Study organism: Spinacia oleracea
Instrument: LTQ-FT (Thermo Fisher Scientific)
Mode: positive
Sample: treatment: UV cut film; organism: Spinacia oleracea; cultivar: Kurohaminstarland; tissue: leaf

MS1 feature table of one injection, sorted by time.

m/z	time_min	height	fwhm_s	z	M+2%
589.310	19.92	2.0e4	11	-	-
669.846	19.92	2.0e4	18	-	-
368.547	19.92	1.9e4	14	-	-
179.868	19.92	1.9e4	14	-	-
179.869	19.92	1.7e4	14	-	-
154.174	19.92	1.7e4	14	-	-
614.204	19.92	1.6e4	13	-	-
744.273	19.92	1.5e4	12	-	-
327.744	19.92	1.4e4	16	-	-
345.513	19.92	1.1e4	12	-	-
327.739	19.92	8.9e3	33	-	-
223.452	19.92	8.3e3	11	-	-
359.734	19.95	3.2e4	9	-	-
744.160	19.95	3.1e4	13	-	-
269.804	19.95	3.0e4	11	-	-
785.633	19.95	2.9e4	13	-	-
269.800	19.95	2.8e4	13	-	-
500.852	19.95	2.8e4	7	-	-
333.576	19.95	2.8e4	5	-	-
359.738	19.95	2.5e4	16	-	-
215.841	19.95	2.4e4	16	-	-
325.193	19.95	2.3e4	14	-	-
608.951	19.95	2.0e4	9	-	-
154.173	19.95	1.8e4	14	-	-
307.127	19.95	1.6e4	11	-	-
134.902	19.95	1.5e4	15	-	-
223.451	19.95	1.1e4	18	-	-
883.588	19.95	1.0e4	18	-	-
552.837	19.98	3.1e4	11	-	-
614.278	19.98	3.1e4	24	-	-
500.366	19.98	2.9e4	7	-	-
614.288	19.98	2.8e4	18	-	-
394.885	19.98	2.8e4	14	-	-
609.042	19.98	2.5e4	13	-	-
552.847	19.98	2.4e4	13	-	-
500.533	19.98	2.4e4	7	-	-
921.385	19.98	2.4e4	31	-	-
394.892	19.98	2.3e4	14	-	-
425.261	19.98	2.3e4	14	-	-
1001.287	19.98	2.2e4	7	-	-
460.702	19.98	2.0e4	16	-	-
837.180	19.98	1.9e4	11	-	-
1001.091	19.98	1.9e4	7	-	-
502.576	19.98	1.8e4	18	-	-
460.696	19.98	1.8e4	7	-	-
1000.287	19.98	1.6e4	7	3	-
1059.855	19.98	1.5e4	14	-	-
669.544	19.98	1.5e4	13	-	-
308.001	19.98	1.1e4	64	-	-
1155.736	19.98	1.0e4	7	-	-
325.199	19.98	9.0e3	16	-	-
701.289	20.01	2.8e4	5	-	-
502.580	20.01	2.5e4	16	-	-
1105.643	20.01	2.3e4	17	-	-
812.415	20.01	1.6e4	26	-	-
749.582	20.01	1.4e4	16	-	-
1059.418	20.01	1.0e4	18	-	-
602.700	20.03	2.7e4	13	-	-
669.646	20.03	9.9e3	13	-	-
350.117	20.07	2.1e4	21	-	-
1111.318	20.07	1.5e4	7	-	-
602.824	20.07	1.4e4	11	-	-
1119.413	20.07	9.4e3	8	-	-
688.942	20.09	2.3e4	10	-	-
688.798	20.09	2.0e4	11	-	-
602.949	20.09	1.9e4	10	-	-
494.218	20.09	1.5e4	9	-	-
552.853	20.13	2.5e4	21	-	-
602.574	20.13	2.4e4	13	2	-
597.847	20.13	2.2e4	19	-	-
374.145	20.13	1.8e4	8	-	-
598.157	20.13	1.7e4	17	-	-
597.922	20.13	1.5e4	10	-	-
368.571	20.13	1.5e4	17	-	-
598.309	20.13	1.3e4	13	-	-
541.282	20.13	1.2e4	34	-	-
865.110	20.13	1.1e4	11	-	-
803.096	20.13	9.4e3	10	3	-
812.609	20.13	9.3e3	11	-	-
688.368	20.13	8.6e3	11	-	-
812.813	20.13	8.4e3	13	-	-
706.273	20.16	2.9e4	19	-	-
648.169	20.16	2.6e4	17	-	-
647.500	20.16	2.4e4	15	-	-
970.997	20.16	2.3e4	8	2	-
719.305	20.16	1.7e4	6	-	-
598.233	20.16	1.7e4	12	-	-
1109.999	20.16	1.7e4	19	-	-
863.771	20.16	1.5e4	17	-	-
1109.853	20.16	1.3e4	23	-	-
812.710	20.16	1.3e4	11	-	-
970.747	20.16	1.1e4	17	-	-
764.720	20.16	1.0e4	10	-	-
776.801	20.19	2.8e4	15	-	-
971.126	20.19	2.7e4	12	-	-
597.925	20.19	2.7e4	11	-	-
970.874	20.19	2.1e4	13	2	-
707.001	20.19	2.1e4	13	-	-
706.182	20.19	1.3e4	17	-	-
1109.566	20.19	1.2e4	15	-	-
688.446	20.19	8.7e3	11	-	-
707.092	20.19	8.4e3	21	1	-
862.998	20.22	2.3e4	13	1	-
691.022	20.22	2.3e4	10	-	-
1109.715	20.22	2.1e4	9	-	-
552.822	20.22	1.8e4	8	-	-
1110.140	20.22	1.4e4	8	-	-
971.626	20.22	1.4e4	13	-	-
598.152	20.22	1.3e4	21	-	-
776.698	20.22	1.3e4	12	-	-
859.932	20.22	1.2e4	10	-	-
777.699	20.22	1.1e4	19	-	-
860.308	20.22	1.0e4	15	-	-
778.799	20.22	9.6e3	12	-	-
1109.426	20.22	9.1e3	10	-	-
860.056	20.22	8.1e3	19	-	-
971.249	20.26	2.6e4	15	-	-
777.602	20.26	2.5e4	17	1	-
789.788	20.26	1.3e4	10	-	-
1006.336	20.26	1.2e4	8	-	-
502.598	20.26	1.2e4	17	-	-
394.905	20.26	1.1e4	13	-	-
691.077	20.26	7.9e3	15	-	-
641.220	20.29	1.6e4	7	-	-
987.042	20.29	1.5e4	6	-	-
708.000	20.29	1.1e4	9	-	-
236.184	20.32	2.0e4	37	-	-
552.846	20.32	1.9e4	11	-	-
1171.512	20.32	1.5e4	8	-	-
460.706	20.32	1.3e4	11	-	-
411.129	20.32	9.0e3	8	-	-
680.225	20.35	1.4e4	9	-	-
381.036	20.35	1.1e4	53	-	-
727.303	20.38	1.1e4	9	-	-
519.245	20.41	2.9e4	8	-	-
536.271	20.41	2.0e4	8	-	-
575.235	20.41	1.7e4	6	-	-
501.234	20.41	1.4e4	8	-	-
649.234	20.41	1.2e4	13	-	-
598.002	20.41	1.0e4	9	-	-
593.245	20.41	9.9e3	13	-	-
772.326	20.41	8.0e3	13	-	-
982.367	20.44	8.6e3	15	-	-
503.250	20.47	3.1e4	9	-	-
691.015	20.47	1.9e4	7	-	-
789.728	20.47	1.3e4	5	-	-
921.344	20.47	1.2e4	7	-	-
502.560	20.47	1.1e4	15	-	-
551.353	20.47	1.0e4	32	-	-
538.286	20.47	9.3e3	11	-	-
595.394	20.50	3.0e4	11	-	-
906.132	20.50	2.3e4	9	-	-
755.299	20.50	1.5e4	7	-	-
651.066	20.50	1.4e4	9	-	-
1000.711	20.50	9.3e3	17	-	-
614.280	20.53	2.3e4	15	-	-
595.646	20.53	2.2e4	19	-	-
1139.657	20.53	1.6e4	42	-	-
921.400	20.53	1.5e4	11	-	-
389.218	20.53	1.2e4	5	-	-
549.826	20.53	1.0e4	19	-	-
714.874	20.57	3.0e4	13	1	-
552.845	20.57	2.2e4	13	-	-
1020.385	20.57	2.1e4	19	-	-
1019.815	20.57	2.1e4	17	1	-
595.228	20.57	2.1e4	11	3	-
794.298	20.57	1.5e4	11	-	-
895.634	20.57	1.4e4	7	-	-
269.800	20.57	1.3e4	13	-	-
713.972	20.57	1.3e4	15	-	-
650.975	20.57	1.2e4	7	-	-
793.190	20.57	9.6e3	13	-	-
215.843	20.57	9.2e3	11	-	-
215.841	20.57	9.1e3	13	-	-
795.414	20.57	8.4e3	19	-	-
359.729	20.57	8.2e3	13	-	-
893.216	20.60	3.0e4	15	-	-
1020.243	20.60	2.4e4	15	-	-
649.157	20.60	2.2e4	13	-	-
715.972	20.60	1.8e4	7	-	-
1020.530	20.60	1.8e4	13	-	-
795.191	20.60	1.5e4	13	-	-
549.750	20.60	1.4e4	15	-	-
1019.671	20.60	1.4e4	15	1	-
895.884	20.60	1.3e4	7	-	-
714.973	20.60	1.3e4	15	-	-
951.805	20.60	1.1e4	8	-	-
359.733	20.60	1.1e4	23	-	-
549.980	20.60	1.0e4	17	-	-
179.869	20.60	7.9e3	13	-	-
595.395	20.63	3.0e4	9	3	-
1141.329	20.63	3.0e4	8	1	-
595.311	20.63	2.8e4	13	2	-
894.588	20.63	1.3e4	13	-	-
983.036	20.63	1.1e4	17	-	-
541.282	20.63	1.0e4	41	-	-
469.355	20.63	9.9e3	38	-	-
696.309	20.66	3.2e4	8	-	-
649.976	20.66	2.2e4	19	1	-
789.757	20.66	1.8e4	17	-	-
